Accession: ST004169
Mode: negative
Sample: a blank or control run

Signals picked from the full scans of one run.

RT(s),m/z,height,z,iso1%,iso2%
1135,329.923,3.0e4,-,-,-
1135,78.958,2.6e4,-,-,-
1135,316.042,2.1e4,-,-,-
1137,136.050,6.9e4,-,-,-
1137,160.060,4.1e4,-,-,-
1137,97.039,3.5e4,-,-,-
1137,83.993,3.4e4,-,-,-
1137,111.055,2.4e4,-,-,-
1139,208.035,3.5e4,-,-,-
1139,152.045,2.5e4,-,-,-
1141,71.012,3.5e4,-,-,-
1143,139.005,1.1e5,-,-,-
1143,172.096,3.8e4,-,-,-
1143,119.024,3.5e4,-,-,-
1146,133.051,5.0e4,-,-,-
1148,125.003,4.0e4,-,-,-
1148,135.055,2.8e4,-,-,-
1150,166.039,2.0e4,-,-,-
1152,162.029,2.6e4,-,-,-
1152,181.024,2.5e4,-,-,-
1152,165.065,2.1e4,-,-,-
1152,163.075,2.1e4,-,-,-
1154,183.003,3.8e4,-,-,-
1154,163.039,3.3e4,-,-,-
1154,141.054,2.8e4,-,-,-
1154,187.133,2.4e4,-,-,-
1156,256.901,3.8e4,-,-,-
1156,205.035,3.5e4,-,-,-
1156,164.001,2.4e4,-,-,-
1158,242.175,2.8e4,-,-,-
1158,234.943,2.6e4,-,-,-
1160,269.248,4.9e4,-,-,-
1160,138.054,2.7e4,-,-,-
1160,188.953,2.5e4,-,-,-
1160,147.018,2.3e4,-,-,-
1160,271.227,2.1e4,-,-,-
1162,140.977,3.5e4,-,-,-
1162,133.086,3.4e4,-,-,-
1165,336.866,3.3e4,-,-,-
1167,237.090,4.5e4,-,-,-
1167,187.060,3.7e4,-,-,-
1167,343.993,2.4e4,-,-,-
1167,281.247,2.3e4,-,-,-
1169,166.992,3.2e4,-,-,-
1169,134.023,2.5e4,-,-,-
1169,208.096,2.4e4,-,-,-
1169,78.958,2.1e4,-,-,-
1171,142.086,4.0e4,-,-,-
1171,358.836,2.5e4,-,-,-
1171,168.065,2.4e4,-,-,-
1173,258.880,3.3e4,-,-,-
1173,163.039,2.6e4,-,-,-
1173,104.034,2.5e4,-,-,-
1173,167.117,2.5e4,-,-,-
1173,247.036,2.2e4,-,-,-
1173,213.112,1.9e4,-,-,-
1175,165.054,3.4e4,-,-,-
1175,117.029,3.1e4,-,-,-
1175,204.015,3.0e4,-,-,-
1175,193.014,2.6e4,-,-,-
1175,408.898,1.6e4,-,-,-
1177,116.042,2.6e4,-,-,-
1179,290.901,2.4e4,-,-,-
1179,294.178,2.4e4,-,-,-
1179,110.006,2.0e4,-,-,-
1181,124.993,4.0e4,-,-,-
1181,184.060,3.9e4,-,-,-
1181,107.024,3.4e4,-,-,-
1183,136.009,5.1e4,-,-,-
1183,133.086,3.9e4,-,-,-
1183,392.861,2.9e4,-,-,-
1186,107.035,7.8e4,-,-,-
1186,396.024,3.1e4,-,-,-
1186,111.044,2.8e4,-,-,-
1188,124.002,4.3e4,-,-,-
1188,321.026,2.9e4,-,-,-
1188,147.028,2.8e4,-,-,-
1188,187.133,2.7e4,-,-,-
1188,191.106,2.4e4,-,-,-
1190,141.936,3.2e4,-,-,-
1190,214.061,2.1e4,-,-,-
1190,228.004,1.7e4,-,-,-
1192,336.866,2.9e4,-,-,-
1192,166.039,2.4e4,-,-,-
1192,125.059,2.3e4,-,-,-
1192,213.112,1.8e4,-,-,-
1194,79.955,4.1e4,-,-,-
1194,271.994,2.7e4,-,-,-
1194,152.970,2.1e4,-,-,-
1196,150.054,3.2e4,-,-,-
1196,136.941,3.0e4,-,-,-
1196,242.175,2.4e4,-,-,-
1198,222.041,1.1e5,-,-,-
1198,166.992,3.2e4,-,-,-
1198,197.153,2.3e4,-,-,-
1198,316.043,1.9e4,-,-,-
1201,271.227,2.3e4,-,-,-
1201,128.950,1.8e4,-,-,-
1203,181.035,6.7e4,-,-,-
1203,140.034,4.0e4,-,-,-
1203,244.000,3.4e4,-,-,-
1203,150.001,3.0e4,-,-,-
1203,134.023,2.4e4,-,-,-
1203,162.055,2.1e4,-,-,-
1205,296.881,6.6e4,-,-,-
1205,183.003,2.6e4,-,-,-
1205,162.029,2.5e4,-,-,-
1205,214.188,2.4e4,-,-,-
1205,123.007,2.3e4,-,-,-
1205,120.044,2.3e4,-,-,-
1205,396.302,2.3e4,-,-,-
1207,88.987,3.5e4,-,-,-
1207,82.040,3.2e4,-,-,-
1207,141.065,2.1e4,-,-,-
1209,194.081,2.8e4,-,-,-
1211,92.024,7.3e4,-,-,-
1211,298.863,4.0e4,-,-,-
1211,224.033,2.4e4,-,-,-
1213,118.007,1.0e5,-,-,-
1213,234.944,2.6e4,-,-,-
1213,212.949,2.5e4,-,-,-
1216,231.015,3.0e4,-,-,-
1216,116.042,2.7e4,-,-,-
1216,281.247,2.6e4,-,-,-
1216,165.065,2.6e4,-,-,-
1218,124.993,3.5e4,-,-,-
1218,208.044,2.8e4,-,-,-
1218,193.014,2.8e4,-,-,-
1218,396.024,2.6e4,-,-,-
1218,240.015,2.5e4,-,-,-
1220,150.066,4.2e4,-,-,-
1220,120.055,3.3e4,-,-,-
1220,135.055,2.7e4,-,-,-
1222,136.050,6.9e4,-,-,-
1222,186.157,4.0e4,-,-,-
1222,177.004,3.2e4,-,-,-
1222,197.030,3.1e4,-,-,-
1222,138.054,3.0e4,-,-,-
1222,242.031,2.8e4,-,-,-
1222,129.065,2.8e4,-,-,-
1222,112.022,2.4e4,-,-,-
1222,264.036,1.9e4,-,-,-
1224,149.045,3.7e4,-,-,-
1224,175.061,3.3e4,-,-,-
1224,214.061,2.6e4,-,-,-
1224,336.867,2.6e4,-,-,-
1224,227.128,2.2e4,-,-,-
1224,153.040,2.1e4,-,-,-
1226,178.024,2.6e4,-,-,-
1226,208.096,2.2e4,-,-,-
1228,138.001,3.3e4,-,-,-
1228,172.105,3.1e4,-,-,-
1228,88.047,2.9e4,-,-,-
1228,134.023,2.9e4,-,-,-
1228,110.043,2.6e4,-,-,-
1228,188.953,2.6e4,-,-,-
1228,242.175,2.6e4,-,-,-
1228,166.039,2.2e4,-,-,-
1228,146.034,2.1e4,-,-,-
1230,112.002,5.0e4,-,-,-
1230,218.030,3.1e4,-,-,-
1230,92.020,2.7e4,-,-,-
1230,115.013,2.5e4,-,-,-
1230,248.580,1.7e4,-,-,-
1233,258.881,3.1e4,-,-,-
1233,129.018,2.7e4,-,-,-
1233,166.014,2.6e4,-,-,-
1233,164.001,2.6e4,-,-,-
1233,115.997,2.3e4,-,-,-
1233,214.188,2.2e4,-,-,-
1233,191.106,2.0e4,-,-,-
1235,128.950,2.0e4,-,-,-
1239,254.918,1.3e5,-,-,-
1239,133.014,2.9e4,-,-,-
1239,163.039,2.9e4,-,-,-
1239,246.026,2.9e4,-,-,-
1239,297.046,2.6e4,-,-,-
1239,312.908,2.2e4,-,-,-
1239,164.034,1.9e4,-,-,-
1241,112.002,6.0e4,-,-,-
1241,130.057,2.2e4,-,-,-
1241,208.035,2.0e4,-,-,-
1241,117.029,1.9e4,-,-,-
1241,224.034,1.7e4,-,-,-
1243,251.164,3.3e4,-,-,-
1243,133.039,2.6e4,-,-,-
1243,165.054,2.6e4,-,-,-
1243,184.960,2.1e4,-,-,-
1245,358.836,2.7e4,-,-,-
1245,157.129,2.6e4,-,-,-
1247,181.035,5.4e4,-,-,-
1247,174.508,3.1e4,-,-,-
1247,490.871,2.7e4,-,-,-
1247,167.117,2.6e4,-,-,-
1247,118.049,2.0e4,-,-,-
1250,143.914,4.1e4,-,-,-
1250,194.904,3.9e4,-,-,-
1250,144.029,3.2e4,-,-,-
1250,125.003,3.1e4,-,-,-
1250,184.096,2.7e4,-,-,-
1250,143.045,2.4e4,-,-,-
1250,254.031,2.2e4,-,-,-
1252,218.030,3.3e4,-,-,-
1252,116.042,3.0e4,-,-,-
1252,297.242,3.0e4,-,-,-
1252,392.861,2.8e4,-,-,-
1252,104.034,2.2e4,-,-,-
1252,125.059,2.1e4,-,-,-
1252,129.949,2.1e4,-,-,-
1252,185.028,1.9e4,-,-,-
1252,210.112,1.7e4,-,-,-
1252,226.107,1.6e4,-,-,-
1254,136.050,9.3e4,-,-,-
1254,124.002,5.7e4,-,-,-
1254,124.050,5.2e4,-,-,-
1254,200.020,2.8e4,-,-,-
1254,271.227,2.6e4,-,-,-
1254,105.044,2.5e4,-,-,-
1256,132.055,8.5e4,-,-,-
1256,187.060,3.2e4,-,-,-
1256,223.027,3.0e4,-,-,-
1256,140.977,3.0e4,-,-,-
1256,198.948,2.8e4,-,-,-
1256,162.029,2.6e4,-,-,-
1258,407.900,4.1e4,-,-,-
1258,88.987,3.1e4,-,-,-
1258,126.904,3.1e4,-,-,-
1258,177.004,2.0e4,-,-,-
1260,112.002,5.6e4,-,-,-
1260,147.029,2.9e4,-,-,-
1260,187.133,2.4e4,-,-,-
1260,168.065,2.3e4,-,-,-
1263,312.010,2.7e4,-,-,-
1263,152.970,2.3e4,-,-,-
1265,222.041,1.4e5,-,-,-
1265,134.984,4.8e4,-,-,-
1265,178.974,3.1e4,-,-,-
1265,236.020,2.8e4,-,-,-
1265,168.102,2.6e4,-,-,-
1267,214.061,1.9e4,-,-,-
1269,124.002,6.6e4,-,-,-
1269,141.065,2.7e4,-,-,-
1269,124.994,2.5e4,-,-,-
1269,153.065,2.4e4,-,-,-
1269,133.014,2.4e4,-,-,-
1269,197.153,2.1e4,-,-,-
1269,313.077,2.1e4,-,-,-
1269,227.128,2.1e4,-,-,-
1269,87.027,1.9e4,-,-,-
1269,139.075,1.7e4,-,-,-
1269,132.942,1.6e4,-,-,-
1271,261.149,3.7e4,-,-,-
1271,92.020,2.5e4,-,-,-
1271,288.894,2.3e4,-,-,-
1273,154.958,1.2e5,-,-,-
1275,292.915,2.8e4,-,-,-
1275,164.001,2.3e4,-,-,-
1275,336.866,2.2e4,-,-,-
1275,225.015,1.9e4,-,-,-
1275,204.912,1.9e4,-,-,-
1277,150.000,4.0e4,-,-,-
1277,234.157,3.6e4,-,-,-
1277,141.936,2.8e4,-,-,-
1277,297.152,2.4e4,-,-,-
1277,208.097,2.2e4,-,-,-
1279,177.012,2.3e4,-,-,-
1282,138.981,5.2e4,-,-,-
1282,167.117,2.2e4,-,-,-
1282,170.009,1.8e4,-,-,-
1284,112.002,5.1e4,-,-,-
1284,213.077,2.7e4,-,-,-
1284,134.023,2.4e4,-,-,-
1284,372.913,1.9e4,-,-,-
1286,232.948,4.1e4,-,-,-
1286,224.082,1.8e4,-,-,-
1286,172.975,1.5e4,-,-,-
1288,166.039,3.4e4,-,-,-
1288,312.010,3.0e4,-,-,-
1288,133.039,2.7e4,-,-,-
1288,123.007,1.8e4,-,-,-
1290,153.091,4.7e4,-,-,-
1290,258.881,2.9e4,-,-,-
1290,139.022,1.9e4,-,-,-
1292,82.040,3.0e4,-,-,-
1292,251.164,2.7e4,-,-,-
1292,138.942,2.2e4,-,-,-
1292,200.020,1.7e4,-,-,-
1294,112.002,5.9e4,-,-,-
1294,136.019,3.5e4,-,-,-
1294,265.147,3.0e4,-,-,-
1294,197.030,2.7e4,-,-,-
1294,125.059,2.5e4,-,-,-
1299,406.900,1.3e5,-,-,-
1299,136.050,9.3e4,-,-,-
1299,163.039,3.6e4,-,-,-
1299,232.936,2.6e4,-,-,-
1299,128.950,2.4e4,-,-,-
1299,492.869,2.2e4,-,-,-
1299,141.065,2.2e4,-,-,-
1299,169.060,2.2e4,-,-,-
1301,125.034,1.0e5,-,-,-
1301,136.008,4.1e4,-,-,-
1301,157.115,2.9e4,-,-,-
1301,218.897,2.1e4,-,-,-
1303,155.045,3.7e4,-,-,-
1303,213.004,2.5e4,-,-,-
1303,164.938,1.8e4,-,-,-
1303,118.028,1.7e4,-,-,-
1305,112.002,5.5e4,-,-,-
1305,117.029,2.7e4,-,-,-
1305,396.024,2.5e4,-,-,-
1305,194.904,2.2e4,-,-,-
1305,358.837,2.2e4,-,-,-
1305,258.881,1.8e4,-,-,-
1307,330.920,3.5e4,-,-,-
1307,234.944,2.4e4,-,-,-
1307,128.045,2.4e4,-,-,-
1307,138.001,2.1e4,-,-,-
1307,171.121,2.0e4,-,-,-
1310,207.015,2.6e4,-,-,-
1310,76.990,2.0e4,-,-,-
1312,79.955,4.3e4,-,-,-
1312,396.302,2.5e4,-,-,-
1312,157.129,2.4e4,-,-,-
1312,194.081,2.2e4,-,-,-
1314,136.050,1.2e5,-,-,-
1314,94.028,5.4e4,-,-,-
1314,251.946,3.4e4,-,-,-
1314,126.029,3.2e4,-,-,-
1314,288.894,2.9e4,-,-,-
1314,137.045,2.7e4,-,-,-
1314,165.065,2.7e4,-,-,-
1314,149.023,2.5e4,-,-,-
1314,153.018,2.3e4,-,-,-
1314,178.061,2.2e4,-,-,-
1314,123.007,2.1e4,-,-,-
1314,236.172,1.9e4,-,-,-
1316,242.175,2.5e4,-,-,-
1316,115.997,1.9e4,-,-,-
1316,163.075,1.7e4,-,-,-
1318,173.968,2.0e4,-,-,-
1320,121.050,2.9e4,-,-,-
1320,138.066,2.8e4,-,-,-
1320,81.044,2.3e4,-,-,-
1322,118.040,5.6e4,-,-,-
1322,256.889,1.7e4,-,-,-
1324,111.055,2.8e4,-,-,-
1324,107.043,2.4e4,-,-,-
1324,270.892,2.2e4,-,-,-
1324,135.018,2.1e4,-,-,-
1324,242.219,2.0e4,-,-,-
1324,236.020,1.7e4,-,-,-
1327,252.943,3.7e4,-,-,-
1327,150.000,3.2e4,-,-,-
1327,241.180,2.7e4,-,-,-
1327,232.936,2.2e4,-,-,-
1327,104.034,1.9e4,-,-,-
1327,191.106,1.9e4,-,-,-
1327,313.077,1.8e4,-,-,-
1327,210.112,1.8e4,-,-,-
1329,122.034,1.2e5,-,-,-
1329,149.045,4.6e4,-,-,-
1329,159.030,3.2e4,-,-,-
1329,201.076,2.6e4,-,-,-
1329,336.866,2.4e4,-,-,-
1329,149.034,2.4e4,-,-,-
1329,242.175,2.2e4,-,-,-
1331,147.029,2.9e4,-,-,-
1331,164.938,2.4e4,-,-,-
1331,169.060,1.9e4,-,-,-
1331,76.990,1.8e4,-,-,-
1331,135.001,1.8e4,-,-,-
1331,240.021,1.6e4,-,-,-
1333,143.045,2.6e4,-,-,-
1333,151.997,1.7e4,-,-,-
1333,131.945,1.7e4,-,-,-
1335,314.885,5.6e4,-,-,-
1335,243.015,2.2e4,-,-,-
1335,243.024,2.1e4,-,-,-
1335,152.970,2.1e4,-,-,-
1335,132.942,1.7e4,-,-,-
1335,116.042,1.7e4,-,-,-
1337,154.971,6.9e4,-,-,-
1337,329.923,4.0e4,-,-,-
1337,212.949,3.5e4,-,-,-
1337,294.178,2.8e4,-,-,-
1337,88.047,2.8e4,-,-,-
1337,165.054,2.3e4,-,-,-
1337,198.948,2.3e4,-,-,-
1337,163.038,1.9e4,-,-,-
1337,195.138,1.9e4,-,-,-
1340,194.951,1.1e5,-,-,-
1340,280.982,2.3e4,-,-,-
1340,153.065,2.0e4,-,-,-
1340,255.225,1.7e4,-,-,-
1342,184.960,2.8e4,-,-,-
1342,436.285,2.6e4,-,-,-
1342,157.129,2.2e4,-,-,-
1344,134.960,5.7e4,-,-,-
1344,168.960,5.3e4,-,-,-
